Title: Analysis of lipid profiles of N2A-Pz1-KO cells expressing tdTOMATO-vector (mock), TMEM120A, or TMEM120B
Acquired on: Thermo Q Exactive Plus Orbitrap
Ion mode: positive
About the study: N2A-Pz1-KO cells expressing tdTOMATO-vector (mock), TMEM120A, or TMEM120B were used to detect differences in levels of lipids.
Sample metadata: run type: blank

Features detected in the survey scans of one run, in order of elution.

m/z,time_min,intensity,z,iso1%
657.9932,11.89,1.6e4,-,-
350.2170,11.89,1.6e4,-,-
452.4456,11.90,2.7e4,-,-
537.1912,11.90,2.0e4,-,-
466.4614,11.90,1.9e4,-,-
367.2814,11.90,1.7e4,-,-
568.3474,11.90,1.6e4,-,-
416.4092,11.90,1.5e4,-,-
446.2380,11.90,1.5e4,-,-
552.4829,11.91,2.5e4,-,-
556.4414,11.91,1.6e4,-,-
471.4513,11.91,1.4e4,-,-
442.4250,11.91,1.5e4,-,-
642.5120,11.92,2.0e4,-,-
399.1772,11.92,1.6e4,-,-
354.2481,11.92,1.5e4,-,-
452.3213,11.92,1.5e4,-,-
588.4464,11.92,1.4e4,-,-
363.2298,11.93,1.8e4,-,-
716.5299,11.95,1.7e4,-,-
357.2826,11.95,1.6e4,-,-
524.5397,11.96,1.5e4,-,-
440.3730,11.97,2.5e4,-,-
321.1836,11.98,1.9e4,-,-
567.9139,11.98,1.4e4,-,-
508.4567,12.00,2.1e4,-,-
335.3303,12.01,1.7e4,-,-
324.3256,12.02,2.9e4,-,-
546.4875,12.02,2.7e4,1,53
399.4303,12.02,1.8e4,-,-
322.2583,12.03,1.7e4,-,-
428.4095,12.03,1.6e4,-,-
411.3827,12.04,3.2e4,-,-
451.3752,12.04,2.5e4,-,-
614.4619,12.05,3.9e4,1,43
554.1927,12.05,3.1e4,-,-
456.2266,12.06,2.5e4,-,-
553.1960,12.07,4.7e4,-,-
334.3074,12.07,3.2e4,-,-
568.4202,12.07,2.2e4,-,-
